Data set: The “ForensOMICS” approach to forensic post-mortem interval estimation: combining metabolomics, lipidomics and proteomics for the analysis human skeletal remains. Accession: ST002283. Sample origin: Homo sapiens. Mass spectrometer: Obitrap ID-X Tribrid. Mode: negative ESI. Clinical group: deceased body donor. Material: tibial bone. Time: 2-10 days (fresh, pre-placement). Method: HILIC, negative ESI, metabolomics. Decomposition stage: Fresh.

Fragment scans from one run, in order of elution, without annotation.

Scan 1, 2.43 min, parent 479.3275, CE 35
top (above 60% of base peak): 479.328
mid (5-25%): 283.262,282.251,78.959
low (below 5%): 196.877,144.999,130.996,87.996,85.079,70.940

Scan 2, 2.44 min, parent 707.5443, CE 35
top (above 60% of base peak): 303.234
low (below 5%): 661.466,508.895,259.242,209.889,205.196,108.008,87.000

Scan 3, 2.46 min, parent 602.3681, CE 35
top (above 60% of base peak): 303.232
mid (5-25%): 259.241
low (below 5%): 366.430,300.812,212.912,184.042,132.153,113.087,104.873,104.869,86.980

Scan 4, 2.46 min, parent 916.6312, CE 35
top (above 60% of base peak): 480.295
high (25-60%): 612.392
mid (5-25%): 832.661,643.135,508.009,462.283,436.740,375.236,350.675,272.993,243.782,243.144,152.059
low (below 5%): 120.959,104.969,103.998

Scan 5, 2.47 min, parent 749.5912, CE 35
top (above 60% of base peak): 303.231
low (below 5%): 703.471,259.241

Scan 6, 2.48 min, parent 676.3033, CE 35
top (above 60% of base peak): 112.985
high (25-60%): 630.310
mid (5-25%): 450.482,301.023,263.262,189.791,95.916

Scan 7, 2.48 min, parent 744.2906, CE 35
top (above 60% of base peak): 112.985
high (25-60%): 634.298,470.164,261.075,238.867,216.019,204.816,200.040,164.185,105.022
mid (5-25%): 94.959

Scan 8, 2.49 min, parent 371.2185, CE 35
top (above 60% of base peak): 303.231
high (25-60%): 371.219
low (below 5%): 285.222,259.241,102.878

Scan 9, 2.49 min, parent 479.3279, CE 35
top (above 60% of base peak): 479.328
mid (5-25%): 282.251,78.958
low (below 5%): 435.347,391.707,285.124,283.263,281.247,205.159,153.815,87.008

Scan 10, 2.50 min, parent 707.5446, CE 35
top (above 60% of base peak): 303.234
mid (5-25%): 661.469,259.244
low (below 5%): 549.978,543.183,516.228,494.075,399.852,328.126,248.045

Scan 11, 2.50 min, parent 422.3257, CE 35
top (above 60% of base peak): 244.009
high (25-60%): 376.106,354.144,225.999
mid (5-25%): 358.283,262.019,166.988,138.952,118.899,73.010

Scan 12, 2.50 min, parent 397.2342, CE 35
top (above 60% of base peak): 351.082,333.072,329.247,260.872
high (25-60%): 397.233,315.061
mid (5-25%): 379.320,328.860,275.767,244.009,228.014,225.999,185.963,184.043,155.855,74.908

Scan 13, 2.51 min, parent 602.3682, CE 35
top (above 60% of base peak): 303.232
mid (5-25%): 259.242
low (below 5%): 541.932,376.759,356.146,303.252,279.799,249.066,83.011,81.063

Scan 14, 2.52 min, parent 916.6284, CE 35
top (above 60% of base peak): 612.391,480.297
mid (5-25%): 766.478,573.489,462.281,388.397,375.459,274.783,264.892,236.161,148.930,140.039,117.966

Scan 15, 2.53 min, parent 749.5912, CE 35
top (above 60% of base peak): 303.231
mid (5-25%): 409.189,259.242
low (below 5%): 730.832,713.493,708.536,593.379,514.065,481.104,324.816,187.187,174.000,168.020,135.943,131.079,104.930

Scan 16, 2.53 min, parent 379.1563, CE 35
top (above 60% of base peak): 379.156
high (25-60%): 174.955,116.928,99.925
mid (5-25%): 242.942,146.960,115.920,100.933,84.938
low (below 5%): 375.124,361.144,349.696,335.167,333.260,317.156,305.364,273.984,257.308

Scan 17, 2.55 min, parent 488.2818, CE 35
top (above 60% of base peak): 303.231
mid (5-25%): 392.825,379.957,273.971,267.137,107.026

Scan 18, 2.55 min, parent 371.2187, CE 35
top (above 60% of base peak): 303.232
high (25-60%): 371.219
mid (5-25%): 322.907,290.854,276.302,243.001,166.922,149.129,147.066,134.962,104.969

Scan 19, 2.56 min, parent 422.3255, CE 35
top (above 60% of base peak): 376.106,244.009
mid (5-25%): 397.353,358.284,301.012,278.766,262.215,225.999,82.100

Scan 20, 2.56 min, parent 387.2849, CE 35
top (above 60% of base peak): 341.304
high (25-60%): 337.790,309.778,306.352,252.835,147.029,85.871

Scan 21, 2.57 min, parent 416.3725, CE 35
top (above 60% of base peak): 370.296,348.222,344.140,329.199,326.090,280.235,181.181,84.009

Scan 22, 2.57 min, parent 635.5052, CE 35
top (above 60% of base peak): 303.232
mid (5-25%): 589.431,532.147,358.831,148.903,141.970,87.980

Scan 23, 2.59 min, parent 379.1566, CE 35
top (above 60% of base peak): 379.156
high (25-60%): 116.928
mid (5-25%): 174.955,146.960,115.920,100.933,99.925,84.938
low (below 5%): 375.125,361.146,343.136,335.167,317.156,242.942,229.016,223.089,218.838,218.825,217.907,168.923,139.866,127.956,105.011,86.976

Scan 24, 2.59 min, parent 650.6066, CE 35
top (above 60% of base peak): 279.232
mid (5-25%): 604.442,574.394,263.012

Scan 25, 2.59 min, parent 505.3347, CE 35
top (above 60% of base peak): 437.285
high (25-60%): 505.332,441.193
mid (5-25%): 292.195,176.007,173.964,122.985

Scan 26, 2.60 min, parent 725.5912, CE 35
top (above 60% of base peak): 279.233
low (below 5%): 714.685,689.499,560.819,510.050,276.968,265.229,214.886,199.196,167.883,106.895,104.971,88.956

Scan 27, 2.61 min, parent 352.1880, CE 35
top (above 60% of base peak): 173.407
mid (5-25%): 250.016,168.665,142.464,122.423,119.371,94.637

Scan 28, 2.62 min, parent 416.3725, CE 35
top (above 60% of base peak): 370.294
high (25-60%): 84.008
mid (5-25%): 348.222,132.960,128.151,114.055,102.029,66.023

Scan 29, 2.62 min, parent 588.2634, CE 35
top (above 60% of base peak): 588.263
high (25-60%): 251.998
mid (5-25%): 544.277,484.214,279.231,226.019,187.145,156.084,135.947,85.924

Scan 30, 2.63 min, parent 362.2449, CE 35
top (above 60% of base peak): 313.214,239.871,70.002,61.988
high (25-60%): 129.945,120.857,106.873,75.026,74.906

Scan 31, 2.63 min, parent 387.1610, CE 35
top (above 60% of base peak): 146.096,144.020,134.068,65.925

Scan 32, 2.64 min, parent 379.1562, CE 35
top (above 60% of base peak): 379.156
high (25-60%): 174.955,116.928
mid (5-25%): 242.942,146.960,115.920,100.933,99.925,84.938
low (below 5%): 375.126,361.146,343.136,317.156,256.124,238.941,104.990,101.037

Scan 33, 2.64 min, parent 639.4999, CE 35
top (above 60% of base peak): 593.441,305.247
high (25-60%): 331.266,306.251,279.232
mid (5-25%): 601.784,478.420,307.254,276.157

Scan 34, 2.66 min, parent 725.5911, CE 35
top (above 60% of base peak): 279.234
high (25-60%): 689.501
mid (5-25%): 451.141,429.521,412.349,400.677,161.978,104.975

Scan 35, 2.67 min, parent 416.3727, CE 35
top (above 60% of base peak): 370.294,84.009
mid (5-25%): 394.421,104.953,84.037

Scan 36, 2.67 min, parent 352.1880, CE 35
top (above 60% of base peak): 306.251,173.403
high (25-60%): 173.412
mid (5-25%): 248.417,229.625,183.623,174.637,161.853,115.050,104.689,95.585,93.346,78.539,64.454

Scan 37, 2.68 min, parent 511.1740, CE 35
top (above 60% of base peak): 465.169,333.072
high (25-60%): 315.061
mid (5-25%): 365.329,260.882,240.216,238.930,238.870,228.014,225.999,209.924,184.042,158.975,102.956,84.952

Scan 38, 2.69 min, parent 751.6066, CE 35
top (above 60% of base peak): 305.247
mid (5-25%): 574.797,546.206,500.172,362.038,327.087,258.228,212.175,134.899,128.120,122.836
low (below 5%): 99.034

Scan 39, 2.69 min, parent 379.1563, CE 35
top (above 60% of base peak): 174.955
high (25-60%): 146.960
mid (5-25%): 379.157,242.943,116.928,99.925
low (below 5%): 268.010,105.005,95.893

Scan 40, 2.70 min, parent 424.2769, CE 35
top (above 60% of base peak): 336.015,315.804,254.045,99.042,67.087
